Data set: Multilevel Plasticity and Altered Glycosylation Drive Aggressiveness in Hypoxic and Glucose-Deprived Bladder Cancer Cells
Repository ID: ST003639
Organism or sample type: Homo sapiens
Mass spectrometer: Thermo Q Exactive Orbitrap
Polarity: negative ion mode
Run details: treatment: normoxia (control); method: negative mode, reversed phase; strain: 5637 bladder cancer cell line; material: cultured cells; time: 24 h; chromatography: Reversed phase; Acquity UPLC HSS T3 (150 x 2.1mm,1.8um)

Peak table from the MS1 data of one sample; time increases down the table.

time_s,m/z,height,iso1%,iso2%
72,232.9152,1.3e5,-,-
72,129.8665,1.2e5,-,-
72,184.9343,1.1e5,-,-
72,262.9221,9.8e4,-,-
72,151.8964,9.1e4,-,-
72,183.8866,9.0e4,-,-
72,222.9105,8.1e4,-,-
72,225.0019,8.0e4,-,-
72,92.9190,7.9e4,-,-
72,277.7705,5.6e4,-,-
72,130.9829,5.2e4,-,-
73,199.8993,6.0e5,-,-
73,184.9436,4.6e5,-,-
73,166.9239,4.5e5,-,-
73,229.8746,4.3e5,-,-
73,225.8976,4.1e5,-,-
73,226.9278,3.9e5,-,-
73,222.8301,3.7e5,-,-
73,224.8272,3.6e5,-,-
73,240.9113,3.5e5,-,-
73,138.9062,2.9e5,-,-
73,297.8282,2.8e5,-,-
73,169.9071,2.3e5,-,-
73,264.8827,1.9e5,-,-
73,291.8845,1.9e5,-,-
73,298.8362,1.6e5,-,-
73,152.9042,1.6e5,-,-
73,195.9069,1.4e5,-,-
73,227.8948,1.3e5,-,-
73,125.8833,1.1e5,-,-
73,226.8242,1.1e5,-,-
73,128.9588,1.0e5,-,-
73,187.9415,9.4e4,-,-
73,308.7704,9.2e4,-,-
73,275.9071,9.0e4,-,-
73,159.8545,8.3e4,-,-
73,137.9094,7.8e4,-,-
73,127.8805,7.8e4,-,-
73,159.9788,7.7e4,-,-
73,281.8467,6.4e4,-,-
76,496.9458,2.5e5,-,-
76,524.9408,1.6e5,-,-
76,75.0076,9.4e4,-,-
76,246.8488,5.9e4,-,-
77,160.0611,6.0e5,-,-
77,252.9804,5.9e5,-,-
77,136.0276,5.3e5,-,-
77,148.0432,5.3e5,-,-
77,239.9134,5.0e5,-,-
77,611.1468,4.9e5,-,-
77,229.9726,4.5e5,-,-
77,426.0244,4.2e5,-,-
77,344.0335,4.2e5,-,-
77,579.0292,4.1e5,25,-
77,444.0352,4.1e5,-,-
77,588.0771,4.0e5,-,-
77,422.0889,3.9e5,-,-
77,397.9703,3.9e5,-,-
77,426.0370,3.8e5,-,-
77,289.0689,3.7e5,-,-
77,247.0455,3.4e5,-,-
77,314.9810,3.4e5,-,-
77,129.0185,3.2e5,-,-
77,217.8836,3.1e5,-,-
77,404.0164,2.6e5,-,-
77,169.8991,2.4e5,-,-
77,742.0718,2.4e5,-,-
77,260.9046,2.4e5,-,-
77,442.0028,2.1e5,-,-
77,380.0012,1.8e5,-,-
77,125.0002,1.8e5,-,-
77,391.0555,1.5e5,-,-
77,277.9746,1.0e5,-,-
77,189.9568,1.0e5,-,-
77,229.9529,9.1e4,-,-
77,123.0080,7.0e4,-,-
78,148.9795,4.1e5,-,-
78,342.0454,3.9e5,-,-
78,268.9532,3.8e5,-,-
78,210.9594,3.4e5,-,-
78,176.9247,3.2e5,-,-
78,273.9014,3.2e5,-,-
78,243.9136,3.2e5,-,-
78,254.9769,3.0e5,-,-
78,240.9209,2.7e5,-,-
78,218.8913,2.6e5,-,-
78,208.9741,2.1e5,-,-
78,205.9398,1.9e5,-,-
78,276.8985,1.8e5,-,-
78,225.9156,1.8e5,-,-
78,269.0886,1.7e5,-,-
78,260.9259,1.5e5,-,-
78,166.9693,1.5e5,-,-
78,177.9234,1.3e5,-,-
78,631.9409,1.1e5,-,-
78,366.0572,1.1e5,-,-
80,223.9184,5.5e5,-,-
80,208.9537,4.4e5,-,-
80,144.9588,3.1e5,-,-
80,149.0030,2.4e5,-,-
80,203.0049,1.9e5,-,-
80,226.9814,1.8e5,-,-
80,234.9562,1.8e5,-,-
80,233.9580,1.5e5,-,-
80,187.9520,1.5e5,-,-
80,198.9247,1.5e5,-,-
80,235.9730,1.4e5,-,-
80,256.9376,1.3e5,-,-
80,318.9079,1.1e5,-,-
80,224.9274,1.1e5,-,-
80,193.9887,9.8e4,-,-
80,225.9440,9.4e4,-,-
80,315.8347,7.9e4,-,-
80,223.9290,7.7e4,-,-
81,101.0235,2.9e5,-,-
81,71.0127,1.4e5,-,-
81,283.9302,1.3e5,-,-
82,248.9840,1.6e5,-,-
82,220.9885,1.3e5,-,-
82,242.8740,1.2e5,-,-
82,156.9484,8.6e4,-,-
84,219.8629,1.1e5,-,-
84,181.8385,8.6e4,-,-
84,160.8362,8.3e4,-,-
84,162.8459,7.3e4,-,-
84,298.0707,7.1e4,-,-
84,164.9463,6.2e4,-,-
85,159.8782,6.2e5,-,-
85,161.8753,4.3e5,-,-
85,165.8435,1.1e5,-,-
85,191.8673,1.0e5,-,-
85,211.8312,9.3e4,-,-
85,264.8738,6.8e4,-,-
85,188.8530,5.4e4,-,-
86,361.1083,1.9e5,-,-
86,290.9296,1.1e5,-,-
86,292.9269,9.6e4,-,-
86,317.9612,8.7e4,-,-
86,252.0143,7.3e4,-,-
88,365.0518,6.2e5,-,-
88,255.9608,5.0e5,-,-
88,305.0483,4.8e5,-,-
88,275.0108,3.1e5,-,-
88,257.9579,3.0e5,-,-
88,218.0673,2.6e5,-,-
88,275.0217,2.6e5,-,-
88,282.9799,2.4e5,-,-
88,218.0617,2.4e5,-,-
88,325.0333,2.3e5,-,-
88,267.9868,2.2e5,-,-
88,392.9470,2.0e5,-,-
88,250.0171,2.0e5,-,-
88,244.0683,1.8e5,-,-
88,293.0089,1.8e5,-,-
88,264.0679,1.5e5,-,-
88,344.0061,1.4e5,-,-
88,327.9902,1.3e5,-,-
88,405.9770,1.2e5,-,-
88,241.8840,1.2e5,-,-
88,321.0164,1.2e5,-,-
88,236.0726,1.2e5,-,-
88,236.9787,1.0e5,-,-
88,328.0338,1.0e5,-,-
88,201.9970,9.8e4,-,-
88,247.0155,9.2e4,-,-
88,274.0233,9.1e4,-,-
88,326.9823,8.9e4,-,-
88,312.0181,7.3e4,-,-
89,204.9936,5.1e5,-,-
89,312.0961,4.9e5,-,-
89,335.0622,4.8e5,-,-
89,413.0052,3.7e5,-,-
89,206.9155,3.4e5,-,-
89,216.9444,3.3e5,-,-
89,397.0328,2.6e5,-,-
89,302.0670,2.6e5,-,-
89,200.9718,2.2e5,-,-
89,391.9398,2.2e5,-,-
89,411.9969,2.1e5,-,-
89,355.0490,1.7e5,-,-
89,268.0715,1.5e5,-,-
89,427.9163,1.5e5,-,-
89,208.9125,1.4e5,-,-
89,402.9765,1.3e5,-,-
89,73.0283,1.2e5,-,-
89,174.8288,1.1e5,-,-
89,99.0078,1.1e5,-,-
89,178.9687,9.7e4,-,-
89,127.8806,8.0e4,-,-
89,190.9428,7.7e4,-,-
89,145.9302,5.9e4,-,-
90,163.8723,6.0e4,-,-
90,247.9242,5.9e4,-,-
90,164.9340,5.1e4,-,-
92,189.8701,5.3e5,-,-
92,462.0686,2.9e5,-,-
92,113.9881,7.5e4,-,-
93,235.9266,4.2e5,-,-
93,230.5302,1.8e5,-,-
93,161.0451,1.4e5,-,-
93,227.8949,8.7e4,-,-
93,187.8518,7.6e4,-,-
93,153.9119,7.5e4,-,-
94,216.8988,1.2e5,-,-
94,204.8638,1.1e5,-,-
94,195.8978,8.2e4,-,-
94,164.9468,6.7e4,-,-
94,254.8538,6.6e4,-,-
94,208.0983,6.0e4,-,-
96,378.8465,7.7e4,-,-
96,198.9364,7.5e4,-,-
96,194.8992,6.4e4,-,-
97,229.8747,4.7e5,-,-
97,152.9041,1.8e5,-,-
97,275.8807,1.7e5,-,-
97,281.8557,1.4e5,-,-
97,222.8505,1.1e5,-,-
97,181.8997,1.1e5,-,-
97,288.8070,1.0e5,-,-
97,375.8451,1.0e5,-,-
97,160.8534,9.6e4,-,-
97,308.7705,9.5e4,-,-
97,162.8507,8.7e4,-,-
97,134.9138,7.8e4,-,-
97,145.8803,7.8e4,-,-
97,277.8776,6.9e4,-,-
97,96.9742,6.4e4,-,-
97,247.8729,5.4e4,-,-
97,189.8492,5.3e4,-,-
98,231.8716,1.6e5,-,-
98,264.8827,1.5e5,-,-
98,143.8831,1.1e5,-,-
98,135.9458,1.1e5,-,-
98,306.7736,9.1e4,-,-
98,248.9099,9.1e4,-,-
98,187.8527,8.8e4,-,-
98,218.9313,5.2e4,-,-
100,225.0020,3.3e5,-,-
100,297.8282,2.8e5,-,-
100,103.0391,2.2e5,-,-
100,163.9409,1.8e5,-,-
100,213.8970,1.5e5,-,-
100,252.9974,1.3e5,-,-
100,150.9464,1.1e5,-,-
100,232.9152,1.1e5,-,-
100,295.9064,1.0e5,-,-
100,246.9270,6.9e4,-,-
100,326.9048,6.8e4,-,-
100,246.8488,6.3e4,-,-
100,307.8910,5.8e4,-,-
101,301.0576,4.4e5,-,-
101,208.9172,2.4e5,-,-
101,267.9112,1.8e5,-,-
101,196.9439,1.0e5,-,-
101,289.7965,8.3e4,-,-
101,160.8301,7.2e4,-,-
101,315.8052,5.6e4,-,-
102,124.8849,1.0e5,-,-
102,305.8617,1.0e5,-,-
102,129.0186,1.0e5,-,-
102,187.8540,8.7e4,-,-
102,206.8608,7.0e4,-,-
103,218.9705,1.9e5,-,-
103,187.8462,1.2e5,-,-
103,240.8559,1.1e5,-,-
103,234.8563,9.8e4,-,-
103,144.9087,7.1e4,-,-
103,189.8446,7.0e4,-,-
103,162.8268,6.7e4,-,-
105,147.0446,3.6e5,-,-
105,309.0060,3.0e5,-,-
105,252.0465,2.9e5,-,-
105,326.9931,2.7e5,-,-
105,278.0530,2.7e5,-,-
105,246.9658,2.0e5,-,-
105,232.8592,1.5e5,-,-
105,189.8426,7.6e4,-,-
105,358.9742,7.0e4,-,-
106,242.8765,6.6e4,-,-
107,260.9713,7.1e4,-,-
107,268.8748,6.4e4,-,-
107,174.9632,6.4e4,-,-
107,205.9157,6.2e4,-,-
109,272.0238,5.1e5,-,-
109,308.0006,2.6e5,-,-
109,205.9357,1.9e5,-,-
109,178.9923,1.7e5,-,-
109,175.0608,1.7e5,-,-
109,243.9185,8.4e4,-,-
110,87.9243,1.9e5,-,-
110,156.9388,1.2e5,-,-
110,314.8187,9.1e4,-,-
110,218.9639,6.3e4,-,-
110,176.9518,6.3e4,-,-
110,268.9196,6.0e4,-,-
110,218.9314,6.0e4,-,-
111,196.8850,4.1e5,-,-
111,226.9184,1.8e5,-,-
111,211.9083,1.3e5,-,-
111,184.9342,1.1e5,-,-
111,267.8753,9.6e4,-,-
111,210.8676,9.2e4,-,-
111,308.8994,8.0e4,-,-
111,318.7992,7.5e4,-,-
111,330.8082,6.9e4,-,-
111,376.8141,6.4e4,-,-
111,359.8724,6.3e4,-,-
111,339.8404,6.2e4,-,-
111,441.7922,5.4e4,-,-
113,278.8541,1.8e5,-,-
113,99.0078,1.1e5,-,-
113,437.8152,9.6e4,-,-
113,299.8253,9.3e4,-,-
113,236.9690,8.8e4,-,-
113,314.8294,7.5e4,-,-
113,329.8456,7.0e4,-,-
113,328.8860,6.5e4,-,-
113,317.8232,6.5e4,-,-
113,164.9342,5.7e4,-,-
114,224.9212,2.8e5,-,-
114,161.9253,2.3e5,-,-
114,326.8531,1.8e5,-,-
114,136.9317,1.2e5,-,-
114,257.9136,9.7e4,-,-
114,456.7896,8.7e4,-,-
114,174.9689,8.5e4,-,-
114,316.8247,8.2e4,-,-
114,247.8729,7.3e4,-,-
114,272.8837,7.3e4,-,-
114,216.8837,7.0e4,-,-
114,370.8387,6.7e4,-,-
114,101.9240,5.9e4,-,-
114,367.8362,5.7e4,-,-
114,146.9478,5.3e4,-,-
115,238.8588,1.6e5,-,-
115,354.8929,9.2e4,-,-
115,372.9026,8.1e4,-,-
115,152.8945,7.5e4,-,-
115,212.9162,7.2e4,-,-
115,195.8882,7.2e4,-,-
115,169.0866,6.1e4,-,-
117,291.8846,4.0e5,-,-
117,178.9637,2.2e5,-,-
117,306.8601,1.4e5,-,-
117,263.8900,1.0e5,-,-
117,311.8343,8.1e4,-,-
117,174.9636,7.9e4,-,-
118,134.0465,3.1e5,-,-
118,784.1535,1.7e5,-,-
118,226.8624,8.4e4,-,-
119,134.9872,4.7e5,-,-
119,189.0766,1.1e5,-,-
119,162.9823,1.0e5,-,-
121,268.0180,5.9e5,-,-
121,312.0142,5.6e5,-,-
121,317.9627,4.6e5,-,-
121,473.9224,4.1e5,-,-
121,344.9818,3.5e5,-,-
121,341.9686,3.2e5,-,-
121,411.9517,2.8e5,-,-
121,187.0609,8.3e4,-,-
122,229.0033,5.2e5,-,-
122,101.0598,2.0e5,-,-
122,296.9485,1.4e5,-,-
122,127.0393,8.7e4,-,-
123,106.9921,3.6e5,-,-
124,180.9127,1.3e5,-,-
124,289.8865,1.0e5,-,-
124,213.8970,8.4e4,-,-
126,181.0504,5.5e5,-,-
126,214.8981,9.5e4,-,-
126,311.8342,9.1e4,-,-
126,205.9159,6.4e4,-,-
127,285.9095,1.4e5,-,-
127,152.9037,1.1e5,-,-
127,256.8941,8.2e4,-,-
127,375.8448,7.0e4,-,-
127,274.9869,5.9e4,-,-
128,263.8898,9.2e4,-,-
128,190.9435,6.1e4,-,-
130,117.0549,2.7e5,-,-
130,158.0818,1.9e5,-,-
130,437.8149,8.0e4,-,-
130,299.8831,5.8e4,-,-
131,279.8624,1.1e5,-,-
131,215.0927,7.2e4,-,-
131,144.9587,6.5e4,-,-
132,358.9738,8.5e4,-,-
132,174.9632,8.2e4,-,-
132,441.7920,6.5e4,-,-
134,214.8911,1.2e5,-,-
136,123.9456,2.6e5,-,-
136,201.0769,9.0e4,-,-
136,120.8980,6.5e4,-,-
136,198.9364,6.5e4,-,-
136,191.9235,5.9e4,-,-
138,202.0090,5.8e4,-,-
139,243.0337,1.1e5,-,-
139,318.9078,7.4e4,-,-
139,208.0981,7.3e4,-,-
